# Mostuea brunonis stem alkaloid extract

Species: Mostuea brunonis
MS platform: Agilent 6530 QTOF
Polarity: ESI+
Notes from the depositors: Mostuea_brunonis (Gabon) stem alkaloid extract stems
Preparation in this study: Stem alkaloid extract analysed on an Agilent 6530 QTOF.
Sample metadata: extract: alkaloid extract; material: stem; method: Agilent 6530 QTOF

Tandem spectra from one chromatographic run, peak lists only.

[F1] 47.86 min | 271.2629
113.939   44
117.061   22
132.905   100
132.951   12
133.008   5
142.937   24
143.026   5
143.049   5
181.881   5
184.906   39
184.947   10
209.863   6
211.942   35
227.812   7
231.098   60
241.286   11
264.933   5

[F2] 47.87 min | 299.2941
117.904   5
180.025   20
197.861   5
199.859   11
199.933   4
212.867   100
212.942   5
215.121   4
223.952   34
226.257   5
228.915   19
253.846   17
253.878   8

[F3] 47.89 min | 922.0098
156.800   9
166.876   25
284.319   16
300.312   9
308.147   100
308.214   16
347.222   9
436.378   15
471.714   25
535.090   8
678.965   90
683.557   14
719.607   23
719.668   19
735.761   8
799.347   21
835.513   16
895.713   8

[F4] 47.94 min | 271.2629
102.957   21
107.145   7
119.081   5
128.059   53
128.087   10
132.915   21
143.068   17
177.993   22
199.887   100
199.990   7
210.948   30
211.074   6
211.922   5
212.946   20
215.889   11
216.128   10
229.941   13
250.985   13

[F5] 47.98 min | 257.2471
119.085   100
142.946   25
143.049   9
164.182   9
170.920   37
178.059   31
178.101   14
183.911   68
184.023   10
199.980   19
200.021   22
247.873   9

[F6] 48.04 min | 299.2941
104.059   4
125.163   13
142.819   5
166.181   17
168.868   23
168.953   5
170.972   41
171.043   5
178.905   6
181.864   100
181.943   6
182.017   7
197.869   23
197.954   19
197.990   4
215.103   9
252.868   12
258.842   4

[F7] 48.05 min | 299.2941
102.869   5
112.907   8
127.888   100
148.080   12
172.985   5
188.791   5
206.893   12
223.750   5
292.128   15
293.331   15

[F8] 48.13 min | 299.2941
103.076   42
122.110   100
142.905   20
142.931   16
170.201   16
170.870   44
170.926   11
180.901   16
185.914   24
190.182   14
212.051   13
212.939   39
242.790   55

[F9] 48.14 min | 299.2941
125.056   15
129.067   100
129.122   18
146.945   13
146.987   8
156.961   21
172.883   8
184.839   34
185.002   4
201.226   6
205.263   11

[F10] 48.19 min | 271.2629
103.074   33
107.081   100
115.935   22
117.086   74
131.045   22
136.016   21
138.907   43
142.939   20
145.058   14
145.128   17
185.937   99
186.906   20
187.930   67
192.877   11
211.947   36
212.050   10
212.962   27
230.153   16

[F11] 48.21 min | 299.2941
139.861   29
148.057   11
152.915   18
164.873   100
164.910   23
164.949   12
164.993   13
170.855   38
217.853   53
217.886   28
217.964   9
222.168   21
227.978   25
238.864   12
249.191   11
260.160   9
283.975   51
284.012   16

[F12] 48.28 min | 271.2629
101.104   12
107.086   24
115.936   46
127.887   54
128.868   42
141.943   54
154.131   100
155.878   13
156.989   42
164.866   12
173.038   11
184.010   40
184.069   10
228.007   69
229.738   16
237.243   8
245.104   13
246.755   46
